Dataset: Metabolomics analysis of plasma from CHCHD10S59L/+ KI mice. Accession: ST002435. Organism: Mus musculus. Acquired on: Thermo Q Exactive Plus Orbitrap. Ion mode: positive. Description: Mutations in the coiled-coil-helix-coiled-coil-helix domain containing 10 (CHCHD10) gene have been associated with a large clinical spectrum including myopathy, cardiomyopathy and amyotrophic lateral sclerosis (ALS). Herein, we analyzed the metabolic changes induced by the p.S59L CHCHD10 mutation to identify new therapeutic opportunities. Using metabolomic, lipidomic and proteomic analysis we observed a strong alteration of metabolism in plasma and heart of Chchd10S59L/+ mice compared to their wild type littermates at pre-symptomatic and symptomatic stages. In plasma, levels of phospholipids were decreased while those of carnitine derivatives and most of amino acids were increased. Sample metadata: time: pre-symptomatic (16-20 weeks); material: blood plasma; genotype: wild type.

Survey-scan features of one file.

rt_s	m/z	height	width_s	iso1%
398	61.041	4.9e5	4	-
399	74.061	4.6e5	9	-
399	200.090	8.1e5	7	-
400	116.107	8.4e5	4	-
400	545.444	3.4e5	4	-
400	172.095	6.6e5	6	9
400	141.959	6.0e5	6	-
400	347.232	3.8e5	3	-
400	364.122	6.3e5	3	-
400	230.064	5.6e5	3	-
400	211.069	5.1e5	3	-
400	342.140	2.5e5	3	-
401	338.245	1.1e6	6	21
401	112.076	5.9e5	24	-
401	249.160	4.0e5	3	-
401	137.079	2.7e5	5	-
402	226.046	1.4e6	5	-
402	123.044	1.2e6	5	-
402	421.341	1.2e6	3	28
402	119.050	9.4e5	5	-
402	399.359	6.6e5	4	28
402	147.044	6.3e5	5	9
402	118.066	2.9e5	6	10
402	126.067	2.7e5	3	-
402	72.082	9.5e5	35	6
402	86.061	6.4e5	17	-
402	95.050	2.8e5	5	-
402	61.041	4.7e5	5	-
402	114.067	4.2e5	4	-
402	70.066	3.5e5	8	-
403	437.315	5.1e5	2	26
403	242.019	5.0e5	2	15
403	74.061	4.1e5	3	-
404	257.993	1.3e6	3	10
404	363.205	3.4e5	3	18
405	123.928	2.9e5	1	-
406	208.014	1.3e6	6	-
406	79.990	3.0e5	3	-
407	543.736	1.5e6	6	-
407	461.773	3.8e5	6	-
407	123.928	1.1e6	6	-
407	545.734	6.7e5	6	-
408	294.844	2.0e6	6	-
408	462.767	1.2e6	6	8
408	798.615	7.1e5	6	15
408	210.883	9.2e5	7	-
408	61.041	4.4e5	3	-
408	548.727	3.0e5	5	-
408	109.917	2.7e5	6	-
409	216.064	7.5e5	9	10
409	188.069	5.5e5	9	-
409	378.805	2.6e5	6	-
409	711.660	3.3e5	5	-
410	627.698	3.9e5	7	-
410	79.990	3.2e5	4	-
410	209.888	3.1e5	7	-
410	714.653	5.7e5	6	-
410	694.683	2.5e5	9	-
410	528.757	3.1e5	9	-
411	83.061	7.1e5	4	-
411	442.797	6.5e5	10	-
411	358.836	4.1e5	9	-
411	610.721	3.4e5	9	-
411	112.896	1.7e6	11	-
411	526.759	7.9e5	9	-
411	280.819	7.0e5	4	-
411	190.912	5.1e5	14	-
411	276.872	3.6e5	5	-
411	534.701	2.8e5	5	-
411	448.742	2.6e5	4	-
412	274.874	1.6e6	13	-
412	114.893	4.6e5	10	-
412	282.817	3.6e5	6	-
412	532.704	3.4e5	5	-
412	313.853	6.1e5	8	-
412	397.815	2.6e5	4	-
412	832.589	6.6e5	4	51
413	352.817	3.6e5	17	-
413	86.061	5.2e5	3	-
414	61.041	4.0e5	2	-
414	480.310	2.5e5	4	33
414	409.284	1.3e6	3	21
414	371.328	4.2e5	3	29
415	83.061	9.7e5	4	-
415	847.545	4.8e5	5	-
415	820.588	3.4e5	3	49
416	86.061	5.3e5	3	-
416	225.971	1.2e6	5	7
416	376.201	1.1e6	5	22
416	338.245	1.4e6	4	23
416	104.053	6.3e5	5	6
417	83.061	9.2e5	5	7
417	133.032	9.0e5	5	-
417	58.066	6.6e5	3	-
417	61.041	4.1e5	3	-
417	77.080	9.8e5	6	9
417	478.294	2.6e5	4	34
417	792.593	4.5e5	3	57
418	86.061	5.8e5	5	-
418	828.554	2.5e5	2	39
418	59.074	3.0e5	4	-
418	834.545	2.8e5	3	46
418	796.588	8.9e5	3	56
418	98.985	3.0e5	5	-
419	74.097	5.5e5	8	-
419	531.428	3.1e5	5	31
419	86.097	4.8e5	1	-
419	144.982	4.7e5	9	-
420	86.097	4.5e5	3	-
420	804.556	4.9e5	5	60
420	454.294	1.2e6	4	28
421	850.575	1.4e6	4	47
421	826.600	3.4e5	4	52
421	492.250	2.6e5	4	-
421	768.593	1.1e6	3	55
421	98.985	4.3e5	4	-
422	122.097	1.3e6	3	-
422	260.186	1.0e6	6	15
422	818.513	9.2e5	3	52
422	144.982	5.8e5	3	-
422	61.041	4.4e5	6	-
422	88.076	1.2e6	13	7
422	74.097	6.6e5	5	6
423	144.139	3.3e5	5	-
423	744.592	2.9e5	3	39
423	86.097	2.9e5	5	-
423	363.205	3.8e5	11	-
423	815.637	1.1e6	6	60
423	742.578	3.7e5	3	52
423	83.061	1.0e6	4	-
423	838.575	4.8e5	3	59
423	125.000	4.1e5	6	-
423	114.067	2.9e5	19	-
424	132.102	1.7e6	4	-
424	237.087	4.6e5	6	-
425	834.587	9.6e5	4	51
425	798.603	6.6e5	4	56
425	122.097	1.2e6	1	-
425	98.985	9.6e5	1	-
425	827.574	1.9e6	5	36
426	150.059	3.9e5	3	-
426	58.065	2.6e5	2	-
426	798.566	5.3e5	3	54
426	172.133	3.3e5	7	-
426	144.066	1.8e6	19	-
426	98.985	1.3e6	1	-
426	786.027	3.5e5	3	60
426	104.108	2.9e5	4	-
426	125.000	1.8e6	5	-
427	771.611	4.5e5	3	-
427	224.012	2.5e5	4	-
427	106.087	1.4e6	2	-
427	112.076	6.6e5	20	-
427	61.041	4.9e5	11	-
427	173.092	4.2e5	11	-
427	775.644	3.0e5	3	-
427	787.194	3.0e5	3	46
428	772.624	2.0e6	3	50
428	122.097	1.2e6	1	-
428	820.525	1.2e6	3	65
428	83.061	1.1e6	3	-
428	770.609	7.7e5	3	-
428	770.572	1.1e6	3	37
428	830.556	6.4e5	3	-
428	794.511	5.4e5	3	54
429	810.544	1.3e6	3	42
429	718.577	5.0e5	2	43
429	381.252	1.4e6	2	24
429	83.061	1.1e6	4	-
429	831.560	3.0e5	3	-
429	809.574	7.4e5	2	-
429	86.061	6.1e5	7	-
429	122.097	1.2e6	61	-
429	324.229	2.5e5	3	-
430	807.560	1.3e6	4	-
430	240.233	5.3e5	3	-
430	106.087	1.5e6	3	-
431	58.065	3.4e5	3	-
431	809.037	2.8e5	3	-
431	787.037	2.6e5	3	-
431	828.613	4.1e5	7	-
432	758.022	6.3e5	3	45
432	104.107	4.9e5	2	-
432	74.061	4.4e5	18	-
432	840.579	3.1e5	4	-
432	759.106	3.2e5	3	60
432	856.573	1.0e6	3	47
432	826.599	7.3e5	6	64
432	824.583	5.5e5	4	52
432	215.085	5.1e5	5	-
432	789.547	3.0e5	4	70
432	113.964	3.0e5	6	-
432	155.107	2.7e5	4	-
432	142.050	2.7e5	3	-
432	786.033	3.4e5	2	-
433	147.085	6.4e5	27	-
433	748.616	5.7e5	3	-
433	759.141	3.4e5	3	-
433	160.061	3.2e5	5	-
433	149.101	1.2e6	32	-
